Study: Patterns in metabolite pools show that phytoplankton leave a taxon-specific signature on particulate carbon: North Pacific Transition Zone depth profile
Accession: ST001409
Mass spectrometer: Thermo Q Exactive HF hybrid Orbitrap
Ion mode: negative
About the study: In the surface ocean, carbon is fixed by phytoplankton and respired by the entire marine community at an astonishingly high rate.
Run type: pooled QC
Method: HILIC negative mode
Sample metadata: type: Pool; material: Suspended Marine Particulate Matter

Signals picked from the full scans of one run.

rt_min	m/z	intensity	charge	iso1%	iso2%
3.22	337.907	2.8e6	-	-	-
3.23	61.001	1.1e6	-	-	-
3.28	114.935	4.1e6	-	-	-
3.28	116.934	1.7e6	-	-	-
3.28	339.905	1.1e6	-	-	-
3.28	60.869	5.9e5	-	-	-
3.29	80.964	2.0e6	-	-	-
3.38	60.983	1.0e6	-	-	-
3.40	60.870	5.5e5	-	-	-
3.41	106.040	2.5e6	-	-	-
3.41	107.035	5.3e5	-	-	-
3.58	61.115	7.9e5	-	-	-
3.58	60.869	7.2e5	-	-	-
3.69	106.040	1.7e6	-	-	-
3.73	60.983	7.1e5	-	-	-
3.75	60.869	7.0e5	-	-	-
3.81	60.983	9.1e5	-	-	-
3.89	60.869	6.5e5	-	-	-
3.93	60.983	1.1e6	-	-	-
3.93	106.040	1.1e6	-	-	-
4.03	60.983	1.0e6	-	-	-
4.07	60.967	1.4e6	-	-	-
4.10	61.017	1.2e6	-	-	-
4.13	61.002	8.9e5	-	-	-
4.15	60.869	7.0e5	-	-	-
4.15	249.977	5.4e5	-	-	-
4.22	60.967	1.2e6	-	-	-
4.30	60.869	7.3e5	-	-	-
4.35	83.024	1.0e6	-	-	-
4.39	60.983	1.1e6	-	-	-
4.48	60.967	1.5e6	-	-	-
4.50	61.017	1.0e6	-	-	-
4.55	61.001	1.1e6	-	-	-
4.64	60.983	9.3e5	-	-	-
4.67	106.040	2.5e6	-	-	-
4.67	255.233	1.5e6	-	-	-
4.67	107.035	5.7e5	-	-	-
4.68	96.959	6.4e5	-	-	-
4.71	60.983	1.1e6	-	-	-
4.73	134.046	7.7e5	-	-	-
4.74	61.987	2.4e6	-	-	-
4.79	106.040	2.4e6	-	-	-
4.81	126.904	8.3e6	-	-	-
4.82	60.967	1.1e6	-	-	-
4.82	60.982	5.7e5	-	-	-
4.87	71.013	1.5e6	-	-	-
4.94	61.987	2.3e7	-	-	-
4.96	209.949	1.5e6	1	14	13
5.11	60.983	1.0e6	-	-	-
5.14	61.115	7.3e5	-	-	-
5.14	60.869	6.6e5	-	-	-
5.19	179.087	2.8e6	1	8	-
5.25	106.040	3.3e6	-	-	-
5.25	83.024	1.2e6	-	-	-
5.25	109.040	6.7e5	-	-	-
5.25	107.035	5.9e5	-	-	-
5.25	82.040	5.1e5	-	-	-
5.31	60.983	1.0e6	-	-	-
5.31	61.001	7.2e5	-	-	-
5.36	114.935	1.3e6	-	-	-
5.36	61.017	1.2e6	-	-	-
5.40	61.115	7.3e5	-	-	-
5.40	60.870	7.0e5	-	-	-
5.42	164.071	8.3e5	-	-	-
5.42	91.039	6.0e5	-	-	-
5.48	60.983	1.1e6	-	-	-
5.51	339.905	1.7e6	-	-	-
5.55	428.838	7.9e5	-	-	-
5.55	60.982	7.0e5	-	-	-
5.57	426.840	1.0e6	-	-	-
5.57	207.865	5.3e5	-	-	-
5.60	116.934	6.1e6	1	3	-
5.60	292.802	5.0e5	-	-	-
5.62	114.935	1.2e7	-	-	-
5.62	337.907	3.8e6	1	3	-
5.62	203.869	2.4e6	-	-	-
5.62	205.867	2.0e6	-	-	-
5.62	214.833	7.6e5	-	-	-
5.62	212.835	6.3e5	-	-	-
5.62	294.800	5.7e5	-	-	-
5.63	123.901	9.5e5	-	-	-
5.69	60.870	6.6e5	-	-	-
5.74	106.040	2.5e6	-	-	-
5.74	83.024	1.1e6	-	-	-
5.74	82.040	4.9e5	-	-	-
5.77	60.983	9.7e5	-	-	-
5.80	94.980	6.1e6	1	2	-
5.81	60.967	1.7e6	-	-	-
5.81	61.017	1.6e6	-	-	-
5.85	61.017	8.8e5	-	-	-
5.92	114.935	3.7e6	-	-	-
5.95	60.983	7.0e5	-	-	-
5.95	60.870	6.9e5	-	-	-
5.95	89.023	5.9e5	-	-	-
6.04	60.983	1.0e6	-	-	-
6.04	60.870	5.7e5	-	-	-
6.20	106.040	3.4e6	1	5	-
6.20	83.024	1.1e6	-	-	-
6.20	109.040	7.0e5	-	-	-
6.20	82.040	6.0e5	-	-	-
6.20	107.035	5.7e5	-	-	-
6.23	61.002	7.0e5	-	-	-
6.26	61.017	1.3e6	-	-	-
6.38	61.017	1.1e6	-	-	-
6.38	60.983	1.0e6	-	-	-
6.45	114.935	2.7e6	-	-	-
6.45	60.983	8.4e5	-	-	-
6.54	60.869	6.7e5	-	-	-
6.56	106.040	2.6e6	-	-	-
6.56	109.040	5.4e5	-	-	-
6.56	107.035	5.0e5	-	-	-
6.59	61.002	5.7e5	-	-	-
6.62	114.935	2.4e6	1	4	-
6.63	60.983	9.5e5	-	-	-
6.63	60.967	9.4e5	-	-	-
6.68	248.974	2.9e7	-	-	-
6.68	107.035	7.3e5	-	-	-
6.72	106.040	1.6e6	-	-	-
6.74	60.870	7.8e5	-	-	-
6.75	116.934	1.1e6	-	-	-
6.78	130.087	1.6e6	1	10	-
6.83	114.935	2.2e6	-	-	-
6.83	116.934	1.0e6	-	-	-
6.89	60.983	1.1e6	-	-	-
6.92	114.935	2.3e6	-	-	-
6.95	60.967	1.8e6	-	-	-
6.95	61.017	1.6e6	-	-	-
6.96	106.040	1.3e6	-	-	-
6.98	61.002	9.9e5	-	-	-
6.98	61.018	7.3e5	-	-	-
7.05	107.035	5.7e5	-	-	-
7.08	114.935	2.3e6	-	-	-
7.08	61.001	1.2e6	-	-	-
7.10	60.983	1.1e6	-	-	-
7.13	60.992	6.9e8	1	0	1
7.13	60.008	3.6e6	-	-	-
7.16	124.991	1.4e7	-	-	-
7.16	103.039	1.1e6	-	-	-
7.16	61.115	8.2e5	-	-	-
7.16	60.870	8.0e5	-	-	-
7.18	126.986	7.1e5	-	-	-
7.18	126.997	5.7e5	-	-	-
7.21	87.044	6.8e5	-	-	-
7.22	61.995	1.0e7	-	-	-
7.24	80.964	2.2e6	-	-	-
7.24	128.034	1.9e6	1	8	-
7.33	60.967	1.8e6	-	-	-
7.33	61.017	1.0e6	-	-	-
7.34	61.017	6.5e5	-	-	-
7.38	106.040	2.9e6	-	-	-
7.38	61.002	8.3e5	-	-	-
7.38	107.035	6.0e5	-	-	-
7.38	132.056	5.9e5	-	-	-
7.40	116.071	9.7e5	-	-	-
7.44	60.983	1.1e6	-	-	-
7.44	139.016	9.1e5	-	-	-
7.44	83.024	9.0e5	-	-	-
7.46	178.072	1.8e6	-	-	-
7.49	155.001	6.2e5	-	-	-
7.52	60.869	7.1e5	-	-	-
7.55	114.935	2.1e6	-	-	-
7.64	123.901	6.5e5	-	-	-
7.65	60.983	1.1e6	-	-	-
7.67	106.040	2.7e6	-	-	-
7.67	107.035	8.8e5	-	-	-
7.67	132.056	5.5e5	-	-	-
7.76	60.983	1.1e6	-	-	-
7.79	60.870	8.6e5	-	-	-
7.84	114.935	1.9e6	-	-	-
7.85	61.017	6.1e5	-	-	-
7.87	83.024	1.3e6	-	-	-
7.87	109.040	8.7e5	-	-	-
7.90	106.040	4.0e6	1	5	-
7.90	60.967	1.5e6	-	-	-
7.90	107.035	1.2e6	-	-	-
7.90	60.982	9.7e5	-	-	-
7.90	132.056	5.6e5	-	-	-
7.90	91.029	5.3e5	-	-	-
7.95	166.054	1.3e7	1	5	4
7.95	224.763	2.0e6	-	-	-
7.95	220.767	9.8e5	-	-	-
7.99	114.935	1.8e6	-	-	-
8.01	61.001	7.8e5	-	-	-
8.01	136.040	6.3e5	-	-	-
8.10	180.842	5.3e5	-	-	-
8.11	60.870	7.3e5	-	-	-
8.14	60.967	1.6e6	-	-	-
8.14	60.983	1.1e6	-	-	-
8.16	61.017	1.1e6	-	-	-
8.16	178.844	5.1e5	-	-	-
8.19	61.115	7.5e5	-	-	-
8.20	60.983	1.1e6	-	-	-
8.20	60.870	7.4e5	-	-	-
8.28	60.983	1.1e6	-	-	-
8.29	106.040	2.5e6	-	-	-
8.31	96.959	5.3e5	-	-	-
8.34	222.765	2.9e6	-	-	-
8.34	392.820	2.0e6	-	-	-
8.34	224.763	2.0e6	-	-	-
8.34	390.822	1.4e6	-	-	-
